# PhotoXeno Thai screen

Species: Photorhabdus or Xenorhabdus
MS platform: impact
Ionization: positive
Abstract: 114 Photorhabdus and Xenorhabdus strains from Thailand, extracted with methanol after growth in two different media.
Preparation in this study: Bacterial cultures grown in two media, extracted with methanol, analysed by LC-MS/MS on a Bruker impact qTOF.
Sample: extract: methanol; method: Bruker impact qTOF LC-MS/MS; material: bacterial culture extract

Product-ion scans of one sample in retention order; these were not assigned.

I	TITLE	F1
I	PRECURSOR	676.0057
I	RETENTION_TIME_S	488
Peak,mz,I
1,341.1501,99
2,221.1393,120
3,210.1169,86
4,199.1261,79
5,188.1041,91
6,177.1118,382
7,168.1060,145
8,166.0892,192
9,155.0982,126
10,146.0929,345
11,144.0761,199
12,134.0888,71
13,133.0852,1000
14,131.0701,68
15,124.0798,707
16,117.0902,129
17,115.0736,70
18,102.0663,683

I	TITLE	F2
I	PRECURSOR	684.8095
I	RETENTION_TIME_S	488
Peak,mz,I
1,341.1487,143
2,340.2584,60
3,221.1376,98
4,210.1170,86
5,199.1246,64
6,188.1034,109
7,177.1127,452
8,168.1060,147
9,166.0900,203
10,155.0986,149
11,146.0933,336
12,144.0762,240
13,134.0892,55
14,133.0850,1000
15,131.0695,62
16,124.0800,586
17,117.0902,116
18,102.0658,563

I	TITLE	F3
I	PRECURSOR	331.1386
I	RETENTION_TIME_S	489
Peak,mz,I
1,331.1429,1000
2,329.2513,66
3,299.7906,82
4,254.8625,62
5,252.1561,119
6,235.1003,119
7,231.0812,66
8,220.0937,70
9,213.1597,62
10,211.0956,68
11,180.9410,78
12,179.9646,94
13,160.9899,62
14,154.9417,74
15,147.1122,123
16,136.1152,62
17,118.0849,66
18,107.0830,64

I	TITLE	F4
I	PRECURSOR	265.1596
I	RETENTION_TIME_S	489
Peak,mz,I
1,221.1118,266
2,220.1124,1000
3,220.0878,216
4,218.1196,261
5,206.1005,203
6,205.0994,332
7,204.0916,485
8,203.0854,410
9,202.0755,513
10,193.1000,452
11,192.0948,475
12,191.0841,455
13,137.0825,244
14,120.0803,231
15,117.0684,465
16,115.0535,671
17,105.0687,264
18,105.0320,374

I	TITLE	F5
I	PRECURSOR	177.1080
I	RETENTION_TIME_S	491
Peak,mz,I
1,149.0691,211
2,149.0405,224
3,149.0231,919
4,147.1057,199
5,143.0702,217
6,137.0945,199
7,135.0922,248
8,129.0699,205
9,128.0607,541
10,127.0588,224
11,121.0764,366
12,121.0334,205
13,120.0803,410
14,117.0653,236
15,116.0559,193
16,115.0529,335
17,105.0688,255
18,101.0022,1000

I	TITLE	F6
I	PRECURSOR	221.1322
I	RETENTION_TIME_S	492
Peak,mz,I
1,204.0947,49
2,193.0973,42
3,192.0914,155
4,191.0854,340
5,191.0041,57
6,190.0759,62
7,189.0696,63
8,165.0706,95
9,152.9666,44
10,150.0249,145
11,149.0231,1000
12,146.0617,49
13,143.9208,48
14,134.9536,44
15,127.0542,41
16,121.0303,166
17,115.0543,174
18,100.0764,38

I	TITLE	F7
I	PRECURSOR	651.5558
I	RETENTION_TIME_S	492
Peak,mz,I
1,221.1387,109
2,190.1190,94
3,188.1032,81
4,177.1119,346
5,168.1064,77
6,166.0897,144
7,155.0987,147
8,146.0934,257
9,144.0761,198
10,134.0892,63
11,133.0853,1000
12,131.0694,108
13,124.0798,580
14,117.0901,110
15,115.0740,56
16,113.0589,82
17,111.0720,51
18,102.0664,606

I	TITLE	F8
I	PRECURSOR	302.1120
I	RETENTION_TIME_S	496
Peak,mz,I
1,260.1064,346
2,254.1241,191
3,253.1219,1000
4,253.0464,80
5,252.1146,107
6,232.1130,146
7,230.0956,81
8,224.1156,257
9,220.0895,261
10,213.0477,102
11,196.0386,94
12,143.0481,159
13,135.9578,87
14,134.9546,352
15,117.0565,346
16,115.0535,906
17,105.0698,76
18,105.0336,93

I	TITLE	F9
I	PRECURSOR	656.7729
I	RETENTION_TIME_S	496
Peak,mz,I
1,232.1299,59
2,221.1378,112
3,210.1160,69
4,199.1246,59
5,188.1031,136
6,177.1117,396
7,168.1071,86
8,166.0904,163
9,155.0988,148
10,146.0932,297
11,144.0763,202
12,133.0851,1000
13,131.0692,69
14,124.0798,555
15,117.0907,139
16,115.0745,57
17,102.0662,605
18,99.0794,80

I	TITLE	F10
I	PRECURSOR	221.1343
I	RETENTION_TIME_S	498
Peak,mz,I
1,218.1198,57
2,204.0948,158
3,203.0859,65
4,192.0942,212
5,191.0851,593
6,190.0791,68
7,189.0683,122
8,161.0731,55
9,150.0247,57
10,149.0228,1000
11,146.0589,96
12,136.9498,68
13,134.9574,128
14,121.0282,258
15,118.9239,63
16,115.0529,98
17,107.0470,98
18,105.0703,68

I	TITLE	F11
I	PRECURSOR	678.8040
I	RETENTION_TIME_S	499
Peak,mz,I
1,221.1378,82
2,210.1162,57
3,199.1254,63
4,190.1196,64
5,188.1024,112
6,177.1123,348
7,168.1067,159
8,166.0901,138
9,155.0984,154
10,146.0929,220
11,144.0767,188
12,134.0881,75
13,133.0852,1000
14,131.0699,58
15,124.0799,516
16,117.0899,157
17,102.0666,511
18,99.0796,67

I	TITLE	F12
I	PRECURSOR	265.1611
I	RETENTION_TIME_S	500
Peak,mz,I
1,220.0894,436
2,219.0797,456
3,202.0749,246
4,192.0936,805
5,191.0851,1000
6,189.0693,246
7,169.1485,174
8,152.0632,179
9,152.0159,241
10,149.0783,185
11,140.0502,246
12,134.9526,374
13,128.1066,200
14,120.0799,831
15,115.0513,297
16,107.0820,261
17,106.0029,277
18,97.9689,621

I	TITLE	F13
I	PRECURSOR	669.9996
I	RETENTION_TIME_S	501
Peak,mz,I
1,254.1425,55
2,221.1383,72
3,210.1154,55
4,190.1203,54
5,188.1025,105
6,177.1122,390
7,168.1065,106
8,166.0902,199
9,155.0990,119
10,146.0932,314
11,144.0764,228
12,133.0853,1000
13,124.0800,532
14,117.0906,144
15,115.0741,60
16,113.0595,55
17,102.0666,541
18,99.0791,69

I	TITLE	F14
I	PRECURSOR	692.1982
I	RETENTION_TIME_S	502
Peak,mz,I
1,232.1297,82
2,221.1382,125
3,210.1158,89
4,199.1244,61
5,190.1201,79
6,188.1038,276
7,177.1119,425
8,168.1068,159
9,166.0904,203
10,155.0984,123
11,146.0935,296
12,144.0764,298
13,134.0886,103
14,133.0852,1000
15,124.0802,430
16,117.0903,180
17,102.0664,536
18,99.0792,94

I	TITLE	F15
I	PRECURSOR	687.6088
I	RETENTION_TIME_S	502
Peak,mz,I
1,221.1383,100
2,210.1169,68
3,188.1028,159
4,178.1113,75
5,177.1119,410
6,168.1068,139
7,166.0897,205
8,155.0992,138
9,146.0932,306
10,144.0761,186
11,134.0892,68
12,133.0854,1000
13,131.0690,70
14,124.0798,621
15,117.0898,147
16,113.0588,57
17,102.0662,561
18,99.0797,115

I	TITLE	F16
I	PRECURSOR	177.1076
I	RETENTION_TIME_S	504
Peak,mz,I
1,149.0228,612
2,138.9622,367
3,136.1048,265
4,130.0653,272
5,128.0638,299
6,127.0540,238
7,122.9971,286
8,120.9537,333
9,120.0804,320
10,120.0703,313
11,119.0587,259
12,117.0691,435
13,115.0536,871
14,107.0493,238
15,103.0518,354
16,101.9502,238
17,101.0018,1000
18,97.9671,252

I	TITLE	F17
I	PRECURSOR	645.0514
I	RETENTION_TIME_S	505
Peak,mz,I
1,232.1301,62
2,221.1385,93
3,210.1150,52
4,188.1027,110
5,177.1118,386
6,168.1069,97
7,166.0894,196
8,155.0983,147
9,146.0930,362
10,144.0765,195
11,133.0853,1000
12,131.0701,72
13,124.0800,647
14,117.0898,108
15,115.0742,62
16,113.0588,53
17,102.0666,651
18,99.0790,56

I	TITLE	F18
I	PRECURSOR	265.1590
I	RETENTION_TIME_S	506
Peak,mz,I
1,220.0865,437
2,203.0853,386
3,202.0356,411
4,193.0969,437
5,192.0921,949
6,191.0846,1000
7,178.9445,329
8,150.9509,272
9,143.0475,253
10,140.9989,329
11,137.0582,234
12,134.9548,335
13,134.0562,297
14,126.9667,374
15,120.0787,468
16,117.0675,411
17,115.0531,335
18,97.1002,342

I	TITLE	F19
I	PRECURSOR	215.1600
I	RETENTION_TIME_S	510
Peak,mz,I
1,205.0621,149
2,192.0957,202
3,191.0846,1000
4,190.0769,218
5,189.0677,191
6,167.0619,168
7,160.0233,237
8,154.0733,214
9,151.0104,149
10,143.0832,374
11,143.0495,149
12,137.9643,187
13,134.9553,332
14,129.0702,145
15,115.0529,324
16,110.0594,149
17,105.0699,191
18,98.0587,156

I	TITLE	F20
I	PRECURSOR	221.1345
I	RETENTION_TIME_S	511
Peak,mz,I
1,202.0780,168
2,192.0917,908
3,191.0859,1000
4,190.0761,213
5,189.0695,333
6,165.0656,254
7,152.1423,133
8,149.0228,952
9,146.0998,105
10,138.8811,108
11,134.9561,267
12,132.9654,98
13,128.0565,187
14,121.0279,254
15,115.0511,136
16,108.0856,105
17,105.0669,165
18,104.9282,140

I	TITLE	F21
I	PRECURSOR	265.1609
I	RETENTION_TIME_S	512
Peak,mz,I
1,244.0806,589
2,220.0886,312
3,219.0784,213
4,193.0961,192
5,192.0944,420
6,191.0859,292
7,152.0690,143
8,150.9505,187
9,148.0750,233
10,144.0768,134
11,134.9559,248
12,134.0613,128
13,133.0084,1000
14,130.0633,181
15,120.0804,408
16,115.0532,516
17,105.0329,149
18,97.9667,245

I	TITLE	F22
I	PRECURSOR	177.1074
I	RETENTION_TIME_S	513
Peak,mz,I
1,163.9536,164
2,162.0373,121
3,161.0315,211
4,160.0224,1000
5,157.9689,190
6,157.0770,142
7,156.0650,108
8,150.1187,112
9,134.9562,237
10,130.0654,203
11,129.0677,207
12,121.0244,121
13,120.0799,190
14,117.0686,332
15,117.0571,250
16,115.0572,151
17,106.9990,138
18,101.0026,328

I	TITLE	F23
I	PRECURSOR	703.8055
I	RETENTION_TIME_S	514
Peak,mz,I
1,221.1376,88
2,210.1164,111
3,190.1196,58
4,188.1032,142
5,177.1123,466
6,168.1068,135
7,166.0903,201
8,155.0982,153
9,146.0934,287
10,144.0764,236
11,134.0894,81
12,133.0854,1000
13,131.0691,110
14,124.0798,558
15,117.0899,148
16,115.0748,81
17,102.0664,683
18,99.0799,117

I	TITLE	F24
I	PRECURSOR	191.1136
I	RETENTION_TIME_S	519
Peak,mz,I
1,189.0696,90
2,176.1063,129
3,164.1085,594
4,163.0871,1000
5,150.0900,174
6,136.1115,114
7,135.0924,148
8,135.0444,146
9,134.0963,123
10,118.0644,142
11,117.0573,112
12,116.0582,103
13,115.0552,553
14,108.0792,110
15,107.0480,267
16,105.0681,725
17,103.0538,222
18,100.9311,108

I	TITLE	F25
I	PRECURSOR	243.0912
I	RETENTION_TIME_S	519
Peak,mz,I
1,229.0722,168
2,228.0699,1000
3,227.0645,671
4,213.0467,268
5,201.0491,453
6,174.0369,618
7,168.9167,132
8,166.9957,171
9,154.0726,241
10,153.8945,179
11,153.0642,141
12,131.0689,132
13,130.0643,865
14,126.9666,147
15,123.0057,132
16,120.0793,370
17,98.0598,388
18,95.0858,168

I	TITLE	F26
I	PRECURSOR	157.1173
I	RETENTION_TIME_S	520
Peak,mz,I
1,146.9587,426
2,138.9346,596
3,136.9754,532
4,136.0090,660
5,128.0636,979
6,123.0772,724
7,117.9402,447
8,117.0626,489
9,116.9734,1000
10,116.0494,532
11,115.0524,468
12,108.9936,787
13,107.0592,873
14,107.0170,468
15,106.9958,638
16,105.0326,489
17,100.9296,532
18,99.9416,617

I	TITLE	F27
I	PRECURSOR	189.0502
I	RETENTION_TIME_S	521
Peak,mz,I
1,176.1075,49
2,164.1068,321
3,163.0868,161
4,151.0930,60
5,150.0917,84
6,144.0775,46
7,135.0914,78
8,135.0553,49
9,130.9550,52
10,128.0495,50
11,126.9687,46
12,118.0658,50
13,117.0697,63
14,116.0560,66
15,115.0537,1000
16,108.0796,49
17,105.0688,135
18,103.0548,55

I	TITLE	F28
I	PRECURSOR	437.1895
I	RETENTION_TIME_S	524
Peak,mz,I
1,437.1949,1000
2,435.2667,287
3,433.6553,206
4,363.0794,197
5,321.0976,251
6,315.1541,260
7,279.0358,188
8,251.0354,296
9,193.0994,305
10,175.0349,206
11,171.1121,188
12,150.9515,368
13,133.0856,242
14,130.0626,224
15,129.1025,211
16,116.0773,224
17,102.0663,287
18,101.0678,175

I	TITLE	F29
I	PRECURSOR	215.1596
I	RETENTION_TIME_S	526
Peak,mz,I
1,211.1454,152
2,203.0841,141
3,202.0793,171
4,192.0932,546
5,191.0860,1000
6,190.0764,212
7,189.0706,216
8,165.0729,145
9,154.0728,190
10,143.0473,193
11,138.1258,227
12,134.9559,160
13,127.1000,126
14,123.0126,130
15,115.0538,353
16,107.0926,167
17,99.0621,152
18,98.0598,164

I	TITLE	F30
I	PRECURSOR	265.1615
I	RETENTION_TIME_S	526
Peak,mz,I
1,221.0968,149
2,220.0883,90
3,203.0851,218
4,202.0772,170
5,193.0995,283
6,192.0935,229
7,191.0850,239
8,189.0692,88
9,180.1002,100
10,178.0769,169
11,143.0487,193
12,140.0494,146
13,134.9552,98
14,127.1113,108
15,120.0430,110
16,115.0539,1000
17,105.0694,103
18,105.0334,157

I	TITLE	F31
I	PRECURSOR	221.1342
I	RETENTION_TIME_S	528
Peak,mz,I
1,203.0828,118
2,193.0957,97
3,192.0898,465
4,191.0858,1000
5,190.0785,129
6,189.0731,153
7,174.0922,83
8,165.0696,132
9,149.0209,280
10,148.0290,121
11,135.9596,81
12,134.9547,347
13,133.9989,91
14,121.0352,105
15,115.0541,126
16,105.0677,156
17,101.9474,129
18,101.0038,78

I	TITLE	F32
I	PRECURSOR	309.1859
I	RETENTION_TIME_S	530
Peak,mz,I
1,307.2019,181
2,237.1176,157
3,230.9781,176
4,199.1403,181
5,196.9762,171
6,178.9410,208
7,175.0345,157
8,174.9017,176
9,167.0594,583
10,154.9828,278
11,152.9438,227
12,140.9664,157
13,136.9737,1000
14,134.9587,204
15,133.9581,190
16,121.1003,176
17,118.9990,181
18,103.0061,190

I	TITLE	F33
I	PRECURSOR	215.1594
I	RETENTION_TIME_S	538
Peak,mz,I
1,202.0788,189
2,192.0929,494
3,191.0865,1000
4,189.0726,167
5,165.0719,176
6,162.0505,193
7,154.0726,159
8,146.0585,180
9,134.9549,339
10,133.0989,163
11,129.0690,240
12,118.0669,223
13,116.0529,159
14,115.0945,193
15,106.9993,202
16,104.0613,189
17,102.9513,189
18,100.9182,180

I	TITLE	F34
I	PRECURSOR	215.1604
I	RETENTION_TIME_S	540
Peak,mz,I
1,192.0934,760
2,191.0850,1000
3,190.0786,247
4,179.1160,227
5,170.0979,260
6,165.0690,467
7,154.9759,280
8,146.0592,227
9,143.0799,287
10,142.0411,453
11,133.0638,333
12,130.0693,227
13,128.0594,387
14,119.0284,233
15,118.0648,340
16,115.0523,780
17,114.0444,220
18,98.0587,353

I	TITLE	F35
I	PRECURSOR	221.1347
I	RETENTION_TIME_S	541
Peak,mz,I
1,218.1034,94
2,193.0938,252
3,192.0925,337
4,191.0850,1000
5,190.0802,176
6,189.0683,106
7,165.0704,97
8,150.0275,100
9,149.0214,449
10,146.0588,150
11,134.9548,164
12,131.0730,114
13,125.0356,123
14,121.0028,97
15,116.0281,100
16,105.0688,111
17,105.0335,109
18,101.9216,94

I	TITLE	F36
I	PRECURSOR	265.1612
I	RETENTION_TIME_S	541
Peak,mz,I
1,263.1853,242
2,220.0888,651
3,205.0362,269
4,193.0988,295
5,192.0916,745
6,191.0851,564
7,176.9878,349
8,167.9960,242
9,165.0752,235
10,152.0697,429
11,135.0811,772
12,124.9994,269
13,119.0850,1000
14,111.0813,315
15,110.9751,477
16,107.0847,322
17,105.0705,423
18,98.9741,819

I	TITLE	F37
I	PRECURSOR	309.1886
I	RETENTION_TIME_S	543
Peak,mz,I
1,205.0152,230
2,172.9917,236
3,161.0949,270
4,159.0206,291
5,158.9791,223
6,152.9443,784
7,143.0500,236
8,138.0371,270
9,137.0228,243
10,136.9759,453
11,128.9635,351
12,120.0868,230
13,119.0839,743
14,115.0561,318
15,107.0840,1000
16,103.0061,426
17,98.0962,297
18,96.0881,270

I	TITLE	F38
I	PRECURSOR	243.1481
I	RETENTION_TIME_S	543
Peak,mz,I
1,192.0916,192
2,173.1287,183
3,154.0733,1000
4,144.0845,188
5,135.0802,389
6,133.0633,284
7,121.0825,236
8,120.0845,240
9,119.0617,192
10,114.9977,274
11,107.0840,894
12,105.0685,389
13,103.0542,389
14,99.0002,178
15,98.9731,226
16,98.0586,452
17,98.0108,183
18,96.0211,168

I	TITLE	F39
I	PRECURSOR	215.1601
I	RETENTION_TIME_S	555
Peak,mz,I
1,192.0934,813
2,191.0846,1000
3,183.1471,245
4,170.0919,195
5,165.8949,155
6,146.0671,150
7,144.0825,150
8,136.9697,223
9,134.9568,164
10,132.9718,132
11,128.0529,141
12,127.0556,218
13,115.0524,195
14,114.0892,250
15,105.0666,155
16,102.9121,182
17,101.0087,177
18,98.0583,155

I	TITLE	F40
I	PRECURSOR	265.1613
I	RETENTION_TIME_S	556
Peak,mz,I
1,231.0815,172
2,221.0919,274
3,221.0705,183
4,220.0890,1000
5,204.0911,172
6,203.0823,226
7,192.0936,355
8,192.0135,253
9,191.0834,194
10,154.0857,210
11,152.9696,237
12,152.0707,425
13,143.0193,194
14,140.9980,167
15,108.0890,167
16,104.0517,210
17,97.9688,403
18,95.0828,215

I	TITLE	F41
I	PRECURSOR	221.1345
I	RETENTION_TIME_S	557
Peak,mz,I
1,203.0868,147
2,193.0974,215
3,192.0921,939
4,191.0860,1000
5,162.9740,125
6,160.0201,125
7,149.0385,129
8,149.0220,323
9,146.0598,183
10,139.0322,140
11,134.9559,455
12,134.9396,140
13,121.0272,158
14,120.0806,129
15,118.0637,133
16,118.0412,183
17,115.0529,283
18,105.0333,581

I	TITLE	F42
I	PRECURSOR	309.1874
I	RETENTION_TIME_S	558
Peak,mz,I
1,307.2766,149
2,294.2772,490
3,231.0809,142
4,203.0902,218
5,178.0765,161
6,168.0139,153
7,156.8882,157
8,139.0356,157
9,138.9704,149
10,137.1131,157
11,136.9733,1000
12,131.0480,184
13,131.0004,184
14,115.0538,276
15,105.0688,299
16,105.0322,176
17,95.0843,195
18,95.0475,176

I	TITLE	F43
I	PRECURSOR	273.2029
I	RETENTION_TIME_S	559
Peak,mz,I
1,270.2191,600
2,220.0909,877
3,197.1311,769
4,180.0806,600
5,163.1232,539
6,162.9375,584
7,159.0102,508
8,158.9650,508
9,155.0076,769
10,150.9491,508
11,149.1049,1000
12,136.0957,569
13,134.9790,646
14,133.9731,615
15,120.9571,584
16,118.9264,631
17,109.0988,738
18,107.0101,523

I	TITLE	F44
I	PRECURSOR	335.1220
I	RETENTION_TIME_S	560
Peak,mz,I
1,335.1255,1000
2,317.0786,187
3,243.1016,192
4,231.1052,182
5,220.0825,196
6,213.1615,439
7,197.9744,266
8,181.0487,192
9,179.9632,538
10,160.0190,229
11,156.9418,168
12,150.9500,206
13,147.1134,243
14,137.0237,453
15,130.9987,229
16,130.0847,290
17,103.0580,206
18,101.9500,505

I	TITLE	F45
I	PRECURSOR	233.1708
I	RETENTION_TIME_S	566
Peak,mz,I
1,231.0806,141
2,220.0865,45
3,219.0797,81
4,205.1019,78
5,204.0907,150
6,203.0848,495
7,202.0775,1000
8,201.0694,39
9,192.0906,46
10,191.0872,125
11,190.0798,48
12,189.0693,62
13,187.0378,32
14,139.0305,57
15,134.0385,56
16,116.0268,36
17,115.0543,127
18,105.0312,39

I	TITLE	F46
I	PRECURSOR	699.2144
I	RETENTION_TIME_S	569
Peak,mz,I
1,379.1152,48
2,363.1109,30
3,362.1078,206
4,361.1047,1000
5,317.1147,23
6,288.0755,50
7,177.1122,58
8,168.1069,22
9,166.0899,24
10,157.1221,19
11,155.0988,19
12,146.0930,34
13,144.0764,36
14,133.0854,158
15,124.0802,78
16,117.0897,34
17,102.0664,85
18,99.0791,29

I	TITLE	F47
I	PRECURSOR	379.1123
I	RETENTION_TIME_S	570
Peak,mz,I
1,376.2780,69
2,308.2902,61
3,304.1001,206
4,303.1004,1000
5,296.0350,61
6,281.0571,89
7,263.1095,62
8,259.1102,59
9,235.1112,181
10,235.0163,61
11,220.0878,538
12,219.0804,73
13,203.0891,120
14,192.0913,158
15,119.0849,84
16,115.0605,59
17,105.0696,73
18,101.0017,423

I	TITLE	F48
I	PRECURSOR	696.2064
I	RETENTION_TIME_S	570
Peak,mz,I
1,361.1051,410
2,265.1643,128
3,221.1381,220
4,199.1248,135
5,188.1036,98
6,177.1122,587
7,168.1068,156
8,166.0900,160
9,157.1222,184
10,155.0986,202
11,146.0934,331
12,144.0765,124
13,133.0853,1000
14,124.0798,422
15,117.0900,301
16,115.0745,93
17,102.0667,409
18,99.0795,187

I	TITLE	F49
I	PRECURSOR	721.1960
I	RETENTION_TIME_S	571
Peak,mz,I
1,450.1538,153
2,449.6525,494
3,449.1513,843
4,441.1501,206
5,440.1458,1000
6,437.1937,131
7,337.0746,213
8,318.1016,185
9,309.0966,292
10,300.0910,374
11,293.0841,132
12,263.1070,195
13,235.1122,183
14,231.0807,205
15,224.0744,132
16,220.0884,614
17,205.1009,186
18,133.0852,250

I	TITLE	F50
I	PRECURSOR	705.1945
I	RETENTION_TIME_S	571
Peak,mz,I
1,221.1374,215
2,220.0878,99
3,199.1255,137
4,188.1027,155
5,177.1124,597
6,168.1068,135
7,166.0906,169
8,157.1223,182
9,155.0988,180
10,146.0932,291
11,144.0761,208
12,133.0853,1000
13,131.0701,100
14,124.0799,524
15,117.0904,293
16,115.0741,87
17,102.0665,413
18,99.0793,204

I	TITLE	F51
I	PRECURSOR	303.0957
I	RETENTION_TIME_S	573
Peak,mz,I
1,303.0977,119
2,264.1106,71
3,243.0765,71
4,236.1143,181
5,235.1107,62
6,222.0944,255
7,221.0922,1000
8,220.0874,426
9,206.1035,195
10,205.1013,255
11,204.0891,209
12,203.0845,76
13,194.1005,163
14,193.0967,521
15,192.0910,396
16,191.0844,103
17,116.0553,51
18,105.0319,122

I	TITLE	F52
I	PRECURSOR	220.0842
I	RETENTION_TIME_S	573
Peak,mz,I
1,220.0876,26
2,203.0841,13
3,202.0776,11
4,193.0959,48
5,192.0916,335
6,191.0854,1000
7,190.0770,131
8,189.0698,157
9,166.0738,14
10,165.0699,103
11,115.0534,23

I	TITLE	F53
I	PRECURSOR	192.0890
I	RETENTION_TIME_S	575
Peak,mz,I
1,192.0920,1000
2,190.0768,453
3,189.0699,843
4,188.0610,20
5,178.0772,26
6,176.0622,33
7,166.0727,41
8,165.0698,430
9,164.0616,25
10,163.0863,23
11,163.0536,17
12,152.0613,58
13,141.0693,14
14,115.0536,59
15,107.0483,14

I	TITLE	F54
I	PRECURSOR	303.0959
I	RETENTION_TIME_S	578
Peak,mz,I
1,303.0982,370
2,285.1385,131
3,283.0902,131
4,245.1074,113
5,236.1167,213
6,231.0825,129
7,222.0935,190
8,221.0925,959
9,220.1169,121
10,220.0885,1000
11,206.1051,391
12,204.0890,365
13,203.0823,280
14,202.0788,180
15,193.0964,478
16,192.0917,550
17,191.0861,357
18,130.0254,157

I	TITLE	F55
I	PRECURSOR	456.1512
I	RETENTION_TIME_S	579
Peak,mz,I
1,311.2619,175
2,281.2665,185
3,280.2640,227
4,263.1103,110
5,236.1157,139
6,235.1138,220
7,231.0817,120
8,220.0888,1000
9,205.1023,260
10,204.0932,100
11,203.0845,107
12,192.0925,160
13,176.0376,94
14,175.0368,295
15,142.0409,107
16,132.1020,104
17,128.1075,180
18,95.0850,97

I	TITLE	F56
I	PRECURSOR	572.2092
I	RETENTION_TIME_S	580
Peak,mz,I
1,432.6604,100
2,432.1591,132
3,232.1284,81
4,221.1368,195
5,220.0883,83
6,199.1257,75
7,188.1025,122
8,177.1129,427
9,175.1324,100
10,168.1069,162
11,166.0917,122
12,155.0986,150
13,146.0934,389
14,144.0760,201
15,133.0851,1000
16,124.0798,751
17,117.0898,381
18,102.0664,585

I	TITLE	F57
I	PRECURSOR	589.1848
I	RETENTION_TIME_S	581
Peak,mz,I
1,338.0473,92
2,305.1042,93
3,304.1024,107
4,303.1002,82
5,220.0889,306
6,188.1042,121
7,177.1118,278
8,168.1064,139
9,166.0902,98
10,155.0993,167
11,146.0928,267
12,144.0762,153
13,133.0854,1000
14,124.0800,597
15,117.0900,197
16,115.0746,103
17,102.0664,559
18,99.0798,82

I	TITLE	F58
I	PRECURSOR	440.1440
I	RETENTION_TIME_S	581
Peak,mz,I
1,438.1938,278
2,437.1946,1000
3,324.0492,81
4,303.1237,201
5,303.0984,113
6,275.0732,104
7,263.1085,142
8,235.1120,203
9,220.0885,551
10,205.0992,183
11,204.0921,111
12,202.0793,93
13,192.0916,147
14,178.9463,83
15,144.0788,124
16,130.0241,83
17,129.1018,120
18,123.0931,86

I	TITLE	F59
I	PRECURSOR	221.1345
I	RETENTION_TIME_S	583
Peak,mz,I
1,219.0825,18
2,205.0951,27
3,204.0929,59
4,203.0845,45
5,202.0780,41
6,193.0980,44
7,192.0927,283
8,191.0854,1000
9,190.0771,153
10,189.0700,172
11,165.0701,143
12,149.0249,24
13,142.0414,33
14,134.9548,28
15,130.0242,22
16,121.0142,18
17,116.0564,25
18,115.0528,45

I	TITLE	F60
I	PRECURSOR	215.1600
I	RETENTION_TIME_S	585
Peak,mz,I
1,204.0929,65
2,203.0824,30
3,202.0792,36
4,192.0943,228
5,191.0854,1000
6,190.0768,27
7,189.0690,92
8,165.0707,176
9,155.0601,23
10,153.0367,27
11,142.0407,68
12,140.9975,23
13,140.1043,26
14,129.0685,32
15,128.0592,51
16,124.0286,25
17,115.0541,56
18,98.0586,61
